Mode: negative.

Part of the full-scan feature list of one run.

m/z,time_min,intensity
427.097,3.84,6.9e1
485.033,3.84,5.9e1
386.112,3.85,1.6e3
205.044,3.85,1.3e3
223.057,3.85,1.2e3
824.137,3.85,9.8e2
247.060,3.85,6.4e2
1210.257,3.85,5.4e2
871.149,3.85,4.1e2
190.025,3.85,3.3e2
531.038,3.85,3.1e2
206.056,3.85,2.7e2
265.071,3.85,2.5e2
325.092,3.85,2.3e2
164.048,3.85,2.2e2
385.584,3.85,1.5e2
769.212,3.85,1.4e2
870.154,3.85,1.1e2
473.088,3.85,1.1e2
221.080,3.85,8.5e1
875.151,3.85,8.4e1
607.160,3.85,8.1e1
822.135,3.85,7.7e1
841.189,3.85,7.6e1
179.070,3.85,6.5e1
387.122,3.86,4.0e2
551.171,3.86,1.4e2
860.105,3.86,5.9e1
594.147,3.88,1.0e2
468.146,3.89,1.6e2
755.193,3.89,6.8e1
232.074,3.90,2.5e2
509.047,3.93,3.4e2
575.978,3.93,2.4e2
478.056,3.94,1.6e3
479.059,3.94,1.1e3
493.057,3.94,2.0e2
875.163,3.94,1.1e2
525.045,3.94,1.1e2
511.055,3.94,1.0e2
861.167,3.94,8.5e1
955.128,3.94,8.5e1
506.115,3.95,2.9e2
874.157,3.95,7.1e1
389.121,3.97,1.5e2
551.172,3.97,1.1e2
205.048,3.98,3.1e2
223.060,3.98,2.8e2
484.026,3.98,1.8e2
247.060,3.98,1.3e2
549.078,3.98,8.3e1
447.046,3.98,6.6e1
825.150,3.98,6.2e1
609.139,3.99,1.0e3
205.051,3.99,3.3e2
386.117,3.99,2.9e2
734.145,3.99,6.2e1
681.235,4.00,2.6e2
519.184,4.00,2.3e2
357.132,4.00,6.8e1
667.178,4.01,9.3e1
797.315,4.02,8.0e1
431.189,4.03,5.0e2
385.183,4.03,3.8e2
484.101,4.03,1.5e2
389.120,4.04,1.4e2
193.050,4.04,9.5e1
369.078,4.05,5.9e2
551.163,4.05,6.9e1
460.121,4.08,7.1e1
490.139,4.09,6.3e1
474.107,4.10,9.1e1
755.198,4.11,1.5e2
533.165,4.13,8.2e1
648.151,4.15,4.7e2
567.131,4.15,9.3e1
267.087,4.15,8.2e1
1341.326,4.16,5.5e2
1359.341,4.16,1.1e2
657.162,4.16,7.5e1
1344.349,4.16,6.9e1
369.083,4.17,2.1e2
825.239,4.17,1.2e2
369.080,4.18,2.4e2
460.127,4.18,1.8e2
352.102,4.18,1.3e2
1359.321,4.18,8.1e1
659.112,4.20,1.4e2
513.205,4.20,7.5e1
769.198,4.21,9.0e1
209.046,4.21,6.7e1
739.204,4.22,7.9e1
647.063,4.26,8.6e1
593.138,4.27,4.1e3
594.148,4.27,1.4e3
692.065,4.27,1.7e2
693.070,4.27,1.6e2
646.055,4.27,1.3e2
1187.290,4.27,1.1e2
262.071,4.27,1.1e2
322.090,4.28,6.9e2
160.040,4.28,1.1e2
402.087,4.28,6.1e1
420.034,4.30,9.8e1
623.153,4.34,1.6e2
739.202,4.36,8.3e1
753.214,4.37,4.8e2
591.172,4.37,7.9e1
739.204,4.45,7.1e1
798.323,4.46,6.0e1
813.308,4.47,1.4e2
578.976,4.52,8.3e1
480.054,4.52,2.6e3
543.055,4.52,1.1e2
477.044,4.53,3.7e3
478.060,4.53,1.2e3
446.039,4.53,1.1e3
479.059,4.53,9.0e2
447.048,4.53,8.4e2
448.057,4.53,4.6e2
509.052,4.53,2.0e2
575.973,4.53,1.9e2
449.054,4.53,1.6e2
464.067,4.55,1.1e2
431.186,4.57,9.5e2
485.111,4.57,1.2e2
501.150,4.57,6.2e1
530.105,4.57,3.4e2
824.282,4.57,1.1e2
753.217,4.58,1.1e2
676.069,4.61,3.7e2
677.070,4.61,3.2e2
675.114,4.61,1.1e2
630.061,4.61,7.1e1
578.153,4.62,2.1e3
678.086,4.62,9.8e1
795.229,4.62,9.8e1
645.144,4.62,6.4e1
975.358,4.64,7.2e1
565.185,4.66,2.0e2
329.140,4.68,1.5e2
607.162,4.68,1.0e2
359.149,4.69,1.1e2
521.199,4.70,2.6e2
329.136,4.70,1.8e2
781.286,4.72,1.8e2
717.273,4.79,9.9e1
207.013,4.79,7.2e1
533.159,4.79,1.1e2
341.097,4.79,6.4e1
562.054,4.80,1.3e2
463.143,4.80,1.3e2
389.120,4.81,2.0e2
193.051,4.88,7.1e1
483.991,4.89,2.9e2
389.126,4.89,1.5e2
510.187,4.89,1.5e2
505.134,4.89,1.3e2
728.058,4.90,1.5e2
455.997,4.90,1.1e2
732.053,4.90,3.0e3
223.039,4.90,2.3e3
339.070,4.90,1.8e3
679.142,4.90,1.1e3
224.065,4.90,9.4e2
703.102,4.90,7.3e2
115.003,4.90,4.2e2
701.124,4.90,3.9e2
340.078,4.90,3.3e2
225.062,4.90,2.4e2
1073.145,4.90,2.2e2
309.103,4.90,1.1e2
239.060,4.90,9.4e1
1019.219,4.90,8.3e1
371.058,4.90,6.0e1
677.125,4.91,3.7e3
133.014,4.91,9.5e2
164.041,4.91,9.4e2
223.416,4.91,8.4e2
208.035,4.91,6.0e2
438.994,4.91,5.2e2
179.070,4.91,5.2e2
223.515,4.91,4.6e2
731.051,4.91,4.5e2
223.286,4.91,4.2e2
149.024,4.91,2.2e2
165.054,4.91,1.8e2
711.132,4.91,1.6e2
428.110,4.91,1.4e2
717.079,4.91,1.3e2
338.065,4.91,1.3e2
695.141,4.91,1.2e2
209.044,4.91,1.1e2
147.046,4.91,9.7e1
178.064,4.91,9.7e1
166.064,4.91,9.7e1
807.302,4.91,9.3e1
1041.174,4.91,8.6e1
1077.132,4.91,6.9e1
116.927,4.91,6.1e1
427.100,4.92,6.9e2
730.046,4.92,5.4e2
517.131,4.92,2.9e2
222.053,4.92,2.6e2
401.122,4.92,2.2e2
702.118,4.92,2.0e2
561.120,4.92,1.7e2
1071.126,4.92,1.7e2
445.112,4.92,1.6e2
1070.118,4.92,1.4e2
163.041,4.92,1.1e2
738.065,4.92,6.9e1
134.022,4.92,6.3e1
748.056,4.93,8.2e1
421.995,4.94,8.4e1
456.002,4.95,1.3e2
577.151,4.96,1.8e2
717.065,4.98,8.0e1
225.068,4.98,6.4e1
164.045,4.99,6.8e2
734.071,4.99,2.1e2
421.989,4.99,8.9e1
420.987,4.99,8.3e1
526.000,5.00,6.8e1
134.020,5.00,6.3e1
1179.278,5.01,2.6e2
519.183,5.07,1.5e2
357.134,5.07,2.5e2
427.102,5.09,7.7e1
389.124,5.10,6.2e1
207.030,5.11,9.1e1
532.092,5.12,5.9e1
532.085,5.13,6.8e1
469.204,5.14,1.8e2
235.098,5.19,7.6e1
439.156,5.19,7.4e1
121.029,5.26,6.4e1
501.158,5.29,9.4e1
462.087,5.29,1.4e3
478.084,5.29,8.4e2
463.096,5.29,3.2e2
464.089,5.29,2.6e2
419.131,5.32,8.3e1
781.285,5.33,6.5e1
235.097,5.34,6.1e1
821.314,5.35,1.2e2
837.307,5.36,1.1e2
500.154,5.42,1.2e2
591.162,5.44,3.1e3
736.087,5.44,1.9e2
691.092,5.44,1.6e2
419.092,5.44,9.6e1
690.085,5.45,1.2e2
223.060,5.45,7.9e1
693.081,5.45,6.0e1
543.167,5.71,1.6e2
508.097,5.72,1.2e2
492.100,5.72,8.0e1
587.156,5.72,7.8e1
736.087,5.75,2.1e2
223.064,5.75,9.4e1
591.163,5.76,2.0e3
691.083,5.76,7.9e1
691.094,5.77,9.5e1
807.303,5.78,2.8e2
464.102,5.87,8.9e1
519.317,5.94,7.2e1
959.272,5.97,6.2e1
476.084,6.01,4.4e3
479.112,6.01,3.4e2
480.103,6.01,1.5e2
477.102,6.02,1.7e3
492.097,6.02,1.7e3
478.103,6.02,1.6e3
575.020,6.02,2.8e2
953.228,6.02,7.0e1
476.628,6.02,6.1e1
353.103,6.03,1.9e2
487.123,6.03,8.2e1
341.108,6.04,8.0e1
591.164,6.21,3.4e2
591.170,6.28,2.1e2
519.313,6.29,8.5e1
640.100,6.37,6.1e1
623.195,6.49,8.5e1
444.135,6.82,8.5e1
242.177,7.32,5.8e1
562.097,8.02,1.0e2
530.083,8.97,4.2e2
530.085,9.20,1.9e2
485.279,9.84,6.3e1
531.276,9.84,6.0e1
675.353,10.05,7.4e1
265.147,11.48,6.1e1
485.277,12.78,6.0e1
485.284,12.89,7.4e1
485.281,13.05,8.4e1
485.281,13.48,1.1e2
485.277,13.61,6.8e1
485.286,13.72,6.0e1
683.468,14.67,7.3e1
117.929,14.82,5.9e1
709.472,14.89,6.2e1
683.462,14.90,7.5e1
709.479,15.11,6.3e1
200.857,15.12,6.5e1
144.925,15.20,8.5e1
216.852,15.22,6.0e1
395.257,15.24,2.0e2
216.856,15.33,6.6e1
116.925,15.41,4.4e2
117.928,15.42,1.1e2
709.472,15.42,6.9e1
681.443,15.43,6.5e1
200.858,15.45,8.9e1
683.464,15.53,1.1e2
681.456,15.55,6.5e1
479.374,15.60,9.4e1
216.855,15.63,6.5e1
709.479,15.65,6.4e1
628.448,15.65,5.8e1
381.275,15.66,7.5e1
200.857,15.69,1.1e2
627.435,15.71,1.0e2
683.472,15.76,1.1e2
709.480,15.80,6.2e1
966.787,15.83,5.9e1
409.270,15.87,8.4e1
684.478,15.95,5.9e1
467.321,15.97,7.8e1
453.334,15.98,9.6e1
965.796,15.98,9.4e1
453.339,15.99,9.6e1
966.792,16.06,9.6e1
409.272,16.07,1.2e2
199.852,16.12,1.0e2
101.933,16.12,6.2e1
451.330,16.19,6.5e1
979.779,16.21,6.2e1
966.799,16.22,9.1e1
481.329,16.23,1.5e2
200.859,16.24,1.4e2
199.852,16.24,8.8e1
451.321,16.24,6.0e1
655.498,16.25,1.2e2
465.330,16.27,6.0e1
101.934,16.27,5.9e1
655.507,16.29,1.1e2
1120.855,16.31,7.6e1
115.917,16.32,4.7e2
966.796,16.34,1.2e2
627.436,16.35,7.9e1
805.607,16.38,6.2e1
683.498,16.41,1.2e3
1120.866,16.42,1.0e2
465.338,16.43,7.0e1
423.324,16.45,1.4e2
495.314,16.46,1.2e2
199.850,16.52,6.0e1
572.424,16.57,2.3e3
845.606,16.57,6.2e1
980.783,16.59,7.6e1
451.312,16.60,2.2e3
452.322,16.60,9.2e2
1106.854,16.60,7.4e1
711.499,16.62,9.0e1
1105.847,16.63,1.1e2
711.491,16.63,8.5e1
888.685,16.63,6.3e1
468.357,16.63,8.1e1
467.347,16.64,1.7e2
685.498,16.64,6.0e1
903.682,16.65,7.1e1
845.596,16.70,6.2e1
951.773,16.75,6.3e1
805.615,16.81,8.7e1
981.768,16.82,7.6e1
903.672,16.85,1.7e2
888.687,16.85,1.5e2
967.796,16.85,1.3e2
684.498,16.86,1.1e2
1091.836,16.86,6.3e1
901.665,16.87,5.9e2
1122.869,16.87,6.1e1
889.690,16.88,6.5e1
805.626,16.89,7.6e1
671.502,16.89,6.5e1
452.330,16.90,1.0e2
1107.868,16.90,9.5e1
697.501,16.91,1.2e2
437.338,16.92,8.4e2
698.512,16.94,6.1e1
952.780,16.95,6.0e1
719.445,16.99,6.2e1
791.487,17.00,2.8e2
1135.854,17.01,1.1e2
573.428,17.03,1.4e2
571.375,17.03,8.7e1
806.611,17.03,6.4e1
1034.766,17.03,6.1e1
